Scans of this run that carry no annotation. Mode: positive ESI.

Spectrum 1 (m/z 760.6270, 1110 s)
strong (>30%): 577.5619 701.5552
medium (5-30%): 146.9817
weak (<5%): 760.6289

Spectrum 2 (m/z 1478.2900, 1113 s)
strong (>30%): 738.5176 739.5378 740.5300 922.6001 923.5840
medium (5-30%): 921.5720
weak (<5%): 721.6464 753.6191

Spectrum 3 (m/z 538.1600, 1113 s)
strong (>30%): 147.0656 149.0448 281.0512 282.0513 283.0483 299.0614 301.0590 417.0345
medium (5-30%): 151.0416 167.0555 221.0842 223.0661 300.0619 328.9628 343.0158 344.9760 346.9736 361.0257

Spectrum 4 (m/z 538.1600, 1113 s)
strong (>30%): 504.9820 521.0416
medium (5-30%): 281.0115 282.9866 520.2413
weak (<5%): 282.0045 298.9363 300.9674

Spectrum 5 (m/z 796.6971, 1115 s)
strong (>30%): 613.5213 737.5182 738.6088 766.5582 778.4599
medium (5-30%): 538.4138 558.2998 614.6285 615.7239 752.0777 754.5146 760.4745 761.8031 762.7606 763.5460 767.3500 776.6589 779.6125

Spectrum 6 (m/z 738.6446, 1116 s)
strong (>30%): 183.9810
medium (5-30%): 184.9553 721.5101

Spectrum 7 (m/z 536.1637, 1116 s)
strong (>30%): 149.0447 281.0510 299.0614 415.0366
medium (5-30%): 147.0655 221.0842 223.0636 326.9655 341.0174 344.9762 359.0282
weak (<5%): 167.0554 239.0950

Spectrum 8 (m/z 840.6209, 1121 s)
strong (>30%): 146.9814 285.0140 479.2925 480.2944 483.2876 538.5744 556.5822 688.5181 718.5203 781.5189
medium (5-30%): 104.1067 161.9377 184.0754 194.9202 457.0587 537.5701 572.4705 696.4673

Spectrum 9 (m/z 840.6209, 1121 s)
strong (>30%): 655.4792 781.4567 782.4381
medium (5-30%): 556.5752 688.5209 718.4144 755.5282 780.4708 808.6853 822.4736
weak (<5%): 538.3366 557.4899 721.5189 761.6257 804.7184 806.4832

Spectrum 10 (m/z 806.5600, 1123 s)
strong (>30%): 146.9818 622.4887 623.4914
medium (5-30%): 184.0733 313.2737 314.2773 600.5071 601.5104 621.4858 746.4811 747.4854
weak (<5%): 147.9852 490.2408 599.5038

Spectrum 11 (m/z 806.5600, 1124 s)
strong (>30%): 746.4794
medium (5-30%): 622.5063 623.4743 747.3577

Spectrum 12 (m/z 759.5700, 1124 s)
strong (>30%): 184.0732
medium (5-30%): 185.0768 576.5563 700.5497

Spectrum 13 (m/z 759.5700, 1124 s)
strong (>30%): 183.9932 700.5226
medium (5-30%): 184.9844 699.5052 729.1295
weak (<5%): 576.5934 730.0931

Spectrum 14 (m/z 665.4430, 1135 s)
strong (>30%): 609.4408 630.6553 647.4273 648.4987
medium (5-30%): 531.6433 532.4377 533.4547 535.2830 552.4916 553.4754 577.4124 591.3851 605.5415 607.3312 608.4515 629.7124 631.3905 633.5448

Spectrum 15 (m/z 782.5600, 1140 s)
strong (>30%): 146.9818 184.0733
medium (5-30%): 576.5073 577.5101 597.4850 598.4886 599.4926 722.4809 723.4858
weak (<5%): 124.9998 147.9852 782.5565

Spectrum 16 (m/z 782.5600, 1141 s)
strong (>30%): 722.4338 723.3688
medium (5-30%): 183.9778 598.4258 599.4248 721.6323
weak (<5%): 597.4388

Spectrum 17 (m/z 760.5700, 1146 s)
strong (>30%): 184.0732
medium (5-30%): 185.0768 186.0775 577.5626 701.5566

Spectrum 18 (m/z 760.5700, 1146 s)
strong (>30%): 184.0244 701.5316
medium (5-30%): 185.0183 186.0124
weak (<5%): 700.7916

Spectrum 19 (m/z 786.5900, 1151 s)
strong (>30%): 184.0023
medium (5-30%): 184.9871 186.0096 786.5911

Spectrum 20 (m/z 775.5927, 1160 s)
strong (>30%): 146.9818 570.5475 592.5289 716.5215
medium (5-30%): 474.2971 775.5955

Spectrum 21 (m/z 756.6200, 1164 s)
strong (>30%): 184.0732 185.0768
medium (5-30%): 186.0775
weak (<5%): 124.9996 187.0813

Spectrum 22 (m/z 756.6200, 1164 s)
strong (>30%): 184.0360 185.0516
medium (5-30%): 186.1052 187.0833

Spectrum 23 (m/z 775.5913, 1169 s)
strong (>30%): 146.9816 570.5471 592.5285
medium (5-30%): 474.2967 716.5209 775.5949

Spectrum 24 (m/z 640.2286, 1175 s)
strong (>30%): 237.0178
medium (5-30%): 311.0563 371.0227 385.0251
weak (<5%): 206.9640 355.0167 459.1339

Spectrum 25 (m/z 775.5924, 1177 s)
strong (>30%): 146.9817 570.5474 592.5288
medium (5-30%): 474.2975 716.5215 775.5948

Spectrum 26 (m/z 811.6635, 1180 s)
strong (>30%): 184.0371 753.6303 793.6453
medium (5-30%): 185.0001 511.3928 631.5889 769.4042 775.6434 811.6741
weak (<5%): 626.5100 630.6474 671.5696 752.5330 794.5151

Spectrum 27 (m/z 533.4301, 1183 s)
strong (>30%): 473.3844 474.3801 515.4525
medium (5-30%): 211.0324 343.1467 346.2445 347.2489 403.2516 445.4692 459.4017 475.2432 477.3889 497.3840 501.4910 503.0351 505.6732 516.4475 525.0268

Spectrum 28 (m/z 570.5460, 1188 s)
strong (>30%): 225.1267 272.2157
medium (5-30%): 135.0965 136.9879 207.0785 254.2402 328.2933 496.4897
weak (<5%): 121.0867 123.0233 149.1381 153.0318 163.0871 172.1639 253.3174 271.2513 514.4645 553.3618

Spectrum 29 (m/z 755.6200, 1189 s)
strong (>30%): 184.0732
medium (5-30%): 185.0768 186.0776

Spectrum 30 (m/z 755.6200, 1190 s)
strong (>30%): 184.0297
medium (5-30%): 185.0186 186.0473 513.3927
weak (<5%): 712.5837

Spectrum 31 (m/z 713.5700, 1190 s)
strong (>30%): 572.5126
medium (5-30%): 570.5766 571.6088

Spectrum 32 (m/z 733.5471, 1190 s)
strong (>30%): 120.9660 164.0082 570.5474 592.5287
medium (5-30%): 448.2816 690.5058 733.5493
weak (<5%): 145.9978 225.2212 272.2963 401.2061 419.2166 610.5402

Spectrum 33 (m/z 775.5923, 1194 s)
strong (>30%): 146.9817 571.5501 592.5283 593.5318
medium (5-30%): 570.5471 716.5211 717.5250
weak (<5%): 147.9852 474.2970

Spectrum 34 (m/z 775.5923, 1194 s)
strong (>30%): 716.4747 717.4052
medium (5-30%): 592.4404 593.4251

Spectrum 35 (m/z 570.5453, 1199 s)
strong (>30%): 225.1137 272.2078
medium (5-30%): 123.0628 134.9745 137.1004 254.1989 271.2323 273.3143 328.3110 496.5628 553.3672
weak (<5%): 149.0512 151.0916 165.1735 172.1561 207.1324 371.1929 514.5156

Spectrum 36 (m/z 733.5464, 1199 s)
strong (>30%): 120.9660 164.0082 570.5472 592.5286
medium (5-30%): 448.2819 690.5056 733.5526
weak (<5%): 145.9976 184.0734 225.2208 272.2968 401.2065 419.2156 610.5391

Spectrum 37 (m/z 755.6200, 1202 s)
strong (>30%): 184.0732
medium (5-30%): 185.0768 186.0775
weak (<5%): 167.9798 448.2813 513.3047

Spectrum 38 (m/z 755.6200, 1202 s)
strong (>30%): 184.0514
medium (5-30%): 185.0276 186.0533 513.3294 657.5199
weak (<5%): 448.3696 712.4990

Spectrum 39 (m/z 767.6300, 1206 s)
strong (>30%): 184.0161
medium (5-30%): 626.4813 708.5062 749.5414 750.5295
weak (<5%): 707.4542

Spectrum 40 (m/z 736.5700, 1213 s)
strong (>30%): 184.0731
medium (5-30%): 185.0767 186.0775

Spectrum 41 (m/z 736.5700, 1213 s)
strong (>30%): 184.0065
medium (5-30%): 185.0463 186.0452

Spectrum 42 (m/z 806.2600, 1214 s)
strong (>30%): 237.0792
medium (5-30%): 238.0797 239.0755 311.0975
weak (<5%): 163.0606 223.0641

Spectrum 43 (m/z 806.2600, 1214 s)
strong (>30%): 757.1462
medium (5-30%): 237.0606 238.0677 239.0339 747.3899 756.1522

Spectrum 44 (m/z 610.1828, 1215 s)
strong (>30%): 221.0844 355.0699
medium (5-30%): 149.0448 239.0951 266.9990 281.0512 285.0097 299.0617 400.9845 415.0370
weak (<5%): 147.0657 326.9662 344.9764 418.9952

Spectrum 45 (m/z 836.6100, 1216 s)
strong (>30%): 184.0195
medium (5-30%): 185.0141 478.2997 479.2919 579.2609 580.2258 776.5696
weak (<5%): 186.0896 773.4653

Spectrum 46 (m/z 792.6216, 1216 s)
strong (>30%): 184.0733 237.0795
medium (5-30%): 104.1068 478.3288 651.5373 774.5807
weak (<5%): 125.0001 146.9813 262.2534 733.5074

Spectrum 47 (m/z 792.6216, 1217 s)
strong (>30%): 734.5031
medium (5-30%): 183.9681 237.0410 478.2667 651.4496 733.4680 762.8245 774.4776
weak (<5%): 756.4901

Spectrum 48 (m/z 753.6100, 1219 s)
strong (>30%): 184.0734
medium (5-30%): 570.5228 694.5152

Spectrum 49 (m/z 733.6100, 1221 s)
strong (>30%): 184.0157
medium (5-30%): 184.9805 186.0188 715.6516

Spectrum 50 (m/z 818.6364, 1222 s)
strong (>30%): 760.4883
medium (5-30%): 184.0153 478.2748 677.4014 689.9208 750.7039 753.5711 754.5741 758.5449 759.4728 800.5976 801.5300
weak (<5%): 504.2870 782.5258

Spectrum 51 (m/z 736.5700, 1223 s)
strong (>30%): 184.0732
medium (5-30%): 185.0769 186.0776

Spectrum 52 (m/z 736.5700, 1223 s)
strong (>30%): 184.0299
medium (5-30%): 185.0327 186.0950

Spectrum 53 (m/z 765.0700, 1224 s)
strong (>30%): 184.0732 185.0768 186.0775
medium (5-30%): 187.0811 476.8135 478.3290 504.3447 530.5294 548.5394 577.5184 623.9407 636.9489 710.4791 765.0681
weak (<5%): 472.2501

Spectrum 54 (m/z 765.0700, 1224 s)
strong (>30%): 478.2192 504.2187 624.0128 637.0120 735.6479
medium (5-30%): 183.9624 184.9706 185.9799 476.8457 479.2455 505.2199 548.5188 577.4279 578.4296
weak (<5%): 186.9589 607.4681

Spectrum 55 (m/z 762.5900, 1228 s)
strong (>30%): 184.0073
medium (5-30%): 185.0063 186.0074

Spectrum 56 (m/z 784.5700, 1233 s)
strong (>30%): 146.9818 579.5261 600.5042 601.5073 724.4972 725.5005 784.5744
medium (5-30%): 147.9852 578.5224 599.5007
weak (<5%): 148.9859 184.0732 577.5197

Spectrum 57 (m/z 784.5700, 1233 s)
strong (>30%): 724.5093 725.4219
medium (5-30%): 600.4336 601.4235 723.5955
weak (<5%): 599.4418

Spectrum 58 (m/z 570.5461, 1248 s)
strong (>30%): 225.1196 272.2612
medium (5-30%): 123.0563 134.9687 149.0162 254.2211 271.3378 328.2900 371.2661 496.4176 514.5406 552.3125 553.3381 554.2314
weak (<5%): 121.0031 137.0220 163.0596 207.1604

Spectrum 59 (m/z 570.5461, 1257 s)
strong (>30%): 225.1556 272.2972
medium (5-30%): 121.0183 123.1394 135.0580 137.1001 149.0451 207.1724 254.2816 328.3086 371.2490 496.4606 553.4045
weak (<5%): 125.1221 151.1376 163.1650 173.1028 552.6299

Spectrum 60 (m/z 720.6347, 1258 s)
strong (>30%): 184.0243 537.5148 661.4753
medium (5-30%): 579.5881
weak (<5%): 264.2379 551.5694

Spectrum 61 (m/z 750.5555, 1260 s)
strong (>30%): 364.2192 387.2268 496.3136 625.4136 626.4395 663.3105
medium (5-30%): 266.1428 390.3258 607.2881 609.5645 718.5034 732.4223
weak (<5%): 359.1407 392.3473 603.5093 604.4319 706.6064 731.3795

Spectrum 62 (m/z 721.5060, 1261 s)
strong (>30%): 184.0732
medium (5-30%): 185.0771 495.2488 551.3220
weak (<5%): 264.2705 265.2731 552.3052

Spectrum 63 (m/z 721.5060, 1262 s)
strong (>30%): 183.9606 662.6990 663.4403
medium (5-30%): 184.9927 538.5577 598.5212 637.3666 661.5412 705.5189
weak (<5%): 278.2175 536.8752 537.6682 553.5668 564.5175 581.4524 679.4623 686.4753 704.7531

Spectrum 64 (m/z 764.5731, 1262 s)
strong (>30%): 184.0285 459.2222 480.2854 623.5349 746.4227 747.5670
medium (5-30%): 185.0873 343.2996 460.3471 479.1616 497.2634 644.7291 663.3357 687.7258 705.7756 729.1144 729.7610 755.2097

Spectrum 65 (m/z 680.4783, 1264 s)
strong (>30%): 624.3703 662.5284 663.3646
medium (5-30%): 354.9456 390.3842 397.1993 461.1662 476.2856 481.6958 510.3669 550.2933 567.0545 568.1898 595.5903 636.8847 649.6912 659.2571 661.4544

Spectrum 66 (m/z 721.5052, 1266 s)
strong (>30%): 184.1038 661.4916 662.4955
medium (5-30%): 181.8363 185.1816 211.0117 371.1808 379.2383 466.3666 537.5936 551.5235 590.0979 631.6833 647.0816 685.5162 703.5422
weak (<5%): 241.1607 505.2621

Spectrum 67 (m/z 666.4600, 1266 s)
strong (>30%): 496.2711 497.2719 498.2747 553.3353 554.3378 610.4001
medium (5-30%): 440.2026 441.2101 442.2104 552.3331 609.3998
weak (<5%): 666.4577

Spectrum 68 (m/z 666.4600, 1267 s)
strong (>30%): 610.3537
medium (5-30%): 553.3074 554.2772 609.4276
weak (<5%): 608.5247

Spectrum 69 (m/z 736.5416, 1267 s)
strong (>30%): 184.0731 262.2527
medium (5-30%): 185.0767 186.0776 250.2542 280.2641 551.3227
weak (<5%): 495.2654 556.5406 574.5538 607.3875

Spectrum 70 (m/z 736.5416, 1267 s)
strong (>30%): 183.9713 262.2219 556.4957 574.5496 663.3944
medium (5-30%): 185.0242 186.0399 312.2913 558.6674 607.4132 701.5601 718.5228 719.4698
weak (<5%): 442.2880

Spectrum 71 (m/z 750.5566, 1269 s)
strong (>30%): 184.0274 663.3365
medium (5-30%): 185.0869 394.2655 405.4469 443.1800 476.2150 494.3974 575.6108 587.3553 592.1190 668.2799 690.6077 691.3807 719.9634 722.5009 732.8177
weak (<5%): 607.3383

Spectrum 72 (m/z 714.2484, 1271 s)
strong (>30%): 237.0158
medium (5-30%): 311.0438 355.0132 371.0139 385.0330 445.0312 459.0351
weak (<5%): 206.9990 607.1294

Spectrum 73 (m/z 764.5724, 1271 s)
strong (>30%): 357.1818 378.2367 387.3127 404.3314 583.7024 601.7082 679.9001 721.3516 728.5059 746.7776 747.5653
medium (5-30%): 449.5101 623.3995 685.4664 703.4584 705.3215 711.6192 748.4556

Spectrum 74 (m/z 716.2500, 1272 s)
strong (>30%): 237.0794 239.0758
medium (5-30%): 238.0799
weak (<5%): 311.0988

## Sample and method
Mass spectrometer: LTQ Velos ETD
Run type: pooled QC
Method: LC-MS/MS lipidomics, positive mode
Study: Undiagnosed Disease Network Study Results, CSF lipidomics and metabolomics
